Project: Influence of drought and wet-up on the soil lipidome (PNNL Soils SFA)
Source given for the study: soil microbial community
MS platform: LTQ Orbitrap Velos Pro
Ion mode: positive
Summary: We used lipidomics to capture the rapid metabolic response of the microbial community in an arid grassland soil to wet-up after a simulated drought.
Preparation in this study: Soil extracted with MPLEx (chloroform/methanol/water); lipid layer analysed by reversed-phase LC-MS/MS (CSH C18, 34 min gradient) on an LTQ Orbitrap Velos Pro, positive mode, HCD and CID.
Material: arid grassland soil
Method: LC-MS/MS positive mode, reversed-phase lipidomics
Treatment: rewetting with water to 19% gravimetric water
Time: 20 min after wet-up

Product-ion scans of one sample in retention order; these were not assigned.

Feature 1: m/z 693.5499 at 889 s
580.462 100
594.456 52
675.568 42
231.105 15
562.462 14
463.392 12
344.252 10
674.693 10
576.615 7
665.516 6
581.267 4
657.702 4
676.476 4
637.380 3
481.426 3
619.587 3
647.538 3
651.632 2

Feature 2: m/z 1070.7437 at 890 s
661.413 100
643.392 38
1052.857 34
647.496 15
592.442 7
1011.712 6
629.446 5
905.763 5
679.506 4
887.757 3
1034.773 3

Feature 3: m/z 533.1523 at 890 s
237.017 100
311.057 27
515.432 15
514.467 7
465.276 3
487.528 3

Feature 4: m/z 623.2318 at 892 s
605.563 100
604.603 33
565.487 22
567.397 21
587.661 8
555.449 7
345.259 7
381.261 6
399.358 5
554.498 5
577.679 3
511.398 3
591.605 3
363.282 3
595.609 3
425.322 3
539.335 2
563.757 2
606.587 2
413.413 2
553.624 2
441.427 2
535.647 2
364.320 2
579.658 2
359.213 2

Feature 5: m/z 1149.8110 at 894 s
1131.772 100
1113.829 12
1132.710 7
1081.704 7
1117.739 6
1105.807 6
609.616 5
628.465 5
1000.753 5
627.329 5
1013.535 5
1079.824 3
841.761 3
607.382 3
1106.606 3
610.497 3
751.556 3
565.528 3
1041.977 3
1025.858 3
1095.829 3
1119.934 2
925.799 2
1103.944 2
541.444 2
872.044 2
1037.941 2
969.801 2
725.465 2
646.582 2
549.477 2
1089.840 2
1059.839 2
971.520 2

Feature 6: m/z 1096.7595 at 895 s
661.380 100
643.375 44
1078.781 27
625.450 4
662.008 3
592.359 3
931.677 3
679.455 2

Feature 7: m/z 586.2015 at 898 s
537.134 100
238.960 14
568.532 13
567.460 10
536.225 9
236.978 9
237.989 6
239.982 4
375.083 2
241.063 2
534.952 2
315.078 2

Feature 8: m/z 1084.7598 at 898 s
661.393 100
675.443 78
1066.765 69
643.441 34
657.392 31
689.426 27
919.770 10
671.448 7
1067.730 6
647.423 5
1048.739 5
639.485 4
1052.687 4
606.435 4
1026.723 3
1016.610 3
806.598 3
658.286 3
870.692 3
625.542 2
662.506 2
1030.882 2
574.319 2
1056.849 2
1015.343 2
679.509 2
901.517 2

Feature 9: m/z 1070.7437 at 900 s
647.395 100
629.356 44
1052.746 38
661.367 6
578.444 5
905.846 5
611.423 5
1053.744 3
1034.867 3
887.621 3
643.588 2
1011.807 2

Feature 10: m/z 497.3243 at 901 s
441.299 100
479.398 31
293.113 11
239.049 5
203.141 5
405.396 4
480.466 4
373.217 3
427.352 2
423.401 2

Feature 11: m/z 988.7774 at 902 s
988.774 100
143.070 3
111.044 1
115.075 1

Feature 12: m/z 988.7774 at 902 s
970.981 100

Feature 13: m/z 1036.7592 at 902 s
627.435 100
609.449 40
1018.806 32
905.731 6
558.386 5
591.433 4
887.767 2
645.560 2
923.801 2
1019.649 2

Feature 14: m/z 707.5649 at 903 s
435.394 100
463.388 44
245.185 29
199.180 23
227.175 12
132.102 6
350.305 6
368.315 4
707.569 4
481.399 3
200.164 3
155.117 3
480.414 3
417.383 2
306.314 2

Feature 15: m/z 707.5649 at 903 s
594.429 100
689.546 21
576.514 20
245.138 19
358.216 16
463.403 14
707.566 6
227.087 5
688.595 3
575.897 3
679.536 2
481.445 2

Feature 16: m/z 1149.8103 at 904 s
1149.803 100
1131.864 17
1114.049 3
1080.794 3
628.474 3
627.435 3
871.437 2
1081.584 2
1133.066 2
1105.875 2
1103.900 2
839.578 2
1091.712 1
1013.683 1
779.905 1
560.421 1
1073.876 1
793.649 1
1070.715 1
1034.715 1
971.972 1
662.797 1
1087.870 1
872.694 1
706.491 1
1117.766 1
514.034 1
853.954 1
818.825 1
709.555 1
343.418 1
1121.956 1
1100.895 1
321.259 1
834.037 1
1112.801 1

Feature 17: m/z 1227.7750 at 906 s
1099.693 100
952.623 63
826.483 41
839.429 23
1209.754 21
713.453 13
1098.855 9
536.397 9
692.499 7
951.678 5
861.593 4
1210.831 3
535.715 2
1071.655 2

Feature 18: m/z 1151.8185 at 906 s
1133.933 100
1116.131 19
1120.001 13
1075.874 11
934.868 10
938.067 10
1120.975 9
736.416 9
895.708 9
1108.023 8
1083.965 8
842.779 7
873.712 7
872.820 7
947.685 7
1093.977 7
1123.967 6
971.960 6
1065.792 6
1010.131 6
1022.095 6
797.776 5
1052.455 5
879.610 5
613.744 5
1084.924 5
704.500 5
637.479 5
1071.817 5
911.189 4
995.906 4
985.040 4
659.531 4
811.465 4
721.418 4
793.675 4

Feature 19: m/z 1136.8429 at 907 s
1118.848 100

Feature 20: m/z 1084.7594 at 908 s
661.399 100
643.382 18
1066.759 13
919.769 4
675.541 3

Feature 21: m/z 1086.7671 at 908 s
662.456 100
663.469 77
1068.809 46
661.436 41
644.526 19
645.532 15
643.489 6
921.892 5
1069.759 5
903.854 4
676.512 4
607.736 3
626.489 3
659.529 3
1029.016 3
675.753 3
664.555 3
1042.364 3
1050.864 3
782.639 3
625.500 2
1054.703 2
668.640 2
986.750 2
680.062 2
920.898 2
874.934 2

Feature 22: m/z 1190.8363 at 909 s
1172.788 100
662.552 22
680.702 17
822.532 8
740.583 8
1173.953 7
1154.871 7
1068.922 7
1159.172 7
606.580 7
758.636 6
648.662 6
1121.460 6
1122.760 5
855.069 5
1146.996 5
1088.577 5
1119.205 5
778.646 5
442.334 5
772.551 4
1052.922 4
518.416 4
890.648 4
726.546 4
1061.014 4
536.476 4
339.233 4
656.764 4
734.536 4
782.738 4
744.851 4
636.016 4
1116.508 4
654.717 4
1098.768 4

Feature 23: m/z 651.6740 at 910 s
609.555 100
591.544 51
326.341 41
510.488 25
436.413 25
439.424 20
376.392 13
481.436 9
435.429 8
595.359 7
307.153 6
577.530 4
95.085 4
539.303 4
147.117 4
203.179 4
97.100 3
291.156 3
289.138 3
135.116 2
123.116 2
281.243 2
149.132 2
633.649 2

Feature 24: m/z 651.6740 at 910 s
326.343 100
633.551 44
609.585 12
510.547 7
591.573 5
634.523 4
615.566 4
583.401 4
595.410 3

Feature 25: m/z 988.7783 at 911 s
988.776 100
143.070 2

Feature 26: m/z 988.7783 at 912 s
970.892 100

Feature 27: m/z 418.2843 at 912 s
400.321 100
399.404 91
401.346 66
402.293 33
390.311 28
153.082 26
362.195 25
351.975 17
376.350 14
389.368 9
271.077 9
375.303 8
285.229 8
299.227 8
381.342 7
193.118 7
382.371 6
153.959 6
391.324 6
372.409 5
207.155 5
377.424 5
363.199 5
386.200 4
371.382 4
137.077 4
319.345 4
335.411 4
194.089 4
280.179 4
277.126 3
95.131 3
167.123 3
165.146 3
347.399 3
177.040 3

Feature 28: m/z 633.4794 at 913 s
615.542 100
565.426 25
349.179 19
614.792 12
331.206 11
509.344 10
597.492 10
616.477 7
591.563 6
577.338 5
429.269 5
497.382 5
547.521 4
493.324 4
531.504 4

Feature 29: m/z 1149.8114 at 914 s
1131.922 100
1081.960 19
721.587 10
1060.597 10
705.937 9
1019.935 9
1065.863 9
777.366 7
543.746 7
696.731 7
1121.757 7
1077.833 7
1087.818 6
1023.457 6
935.770 6
892.461 6
687.511 6
1014.677 5
958.939 5
762.560 5
992.178 5
820.331 5
709.792 5
1025.796 5
576.970 5
1080.791 5
1056.312 5
786.756 4
1132.948 4
699.335 4
847.507 4
994.790 4
1082.663 4
1102.410 4
615.017 4
737.770 4

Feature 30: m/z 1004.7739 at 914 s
766.545 100
1004.774 21
972.749 12
642.457 9
574.394 6
986.764 3
506.332 3
767.546 2

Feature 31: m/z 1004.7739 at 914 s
766.611 100
986.858 16
767.596 14
972.845 6
642.555 4
987.857 3
574.456 3
740.614 3
710.621 2

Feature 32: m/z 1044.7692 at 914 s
654.581 100
622.555 63
99.080 11
1044.775 9
143.070 5
624.572 4
554.493 4
107.085 4
93.069 4
135.080 4
912.728 4
163.075 3
123.080 3
678.581 3
111.044 3
135.117 3
195.101 3
153.091 3
750.601 2
95.085 2
786.624 2
604.545 2
113.059 2
121.064 2

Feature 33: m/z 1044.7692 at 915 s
654.662 100
912.798 20
1026.813 12
750.659 10
1008.853 10
622.661 9
786.694 8
1012.824 6
768.682 5
928.732 3
624.622 3
946.841 3
940.848 3
954.914 3
718.672 2
770.723 2

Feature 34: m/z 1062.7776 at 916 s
627.409 100
1044.792 39
609.395 37
931.804 6
558.323 5
591.513 4
645.422 4
628.114 3
949.710 2
913.648 2
1045.782 2
1026.842 2

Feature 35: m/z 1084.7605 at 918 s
661.385 100
1066.733 30
643.432 27
675.482 26
657.485 9
919.763 5
1052.730 5
625.457 4
592.369 4
1067.972 3
1040.784 3
662.140 3
1048.801 3

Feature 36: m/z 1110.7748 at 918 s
661.413 100
1092.860 28
643.436 23
1052.929 20
628.441 9
629.463 8
1074.890 5
627.464 4
625.418 4
675.490 3
662.655 3
1051.944 3
1078.872 2

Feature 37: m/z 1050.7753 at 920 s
627.388 100
1032.773 20
609.380 16
919.754 8
628.374 5
1033.692 3
591.380 3
820.862 2

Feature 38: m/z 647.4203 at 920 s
591.402 100
535.347 46
629.590 39
479.271 36
628.810 9
423.227 9
379.304 4
579.562 4
480.258 4
536.358 4
605.593 4
611.581 4
177.009 2

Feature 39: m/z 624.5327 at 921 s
606.558 100
132.014 75
565.366 11
566.453 10
607.461 8
588.542 8
592.518 7
605.897 7
593.307 4
568.358 4
589.446 3
556.504 2
578.586 2
561.601 2

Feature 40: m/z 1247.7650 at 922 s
1099.681 100
952.623 81
846.486 49
839.479 24
1229.914 22
733.519 12
692.556 9
556.451 8
1215.788 3
1071.781 3
296.095 2
698.447 2
1087.004 2
861.707 2
953.804 2
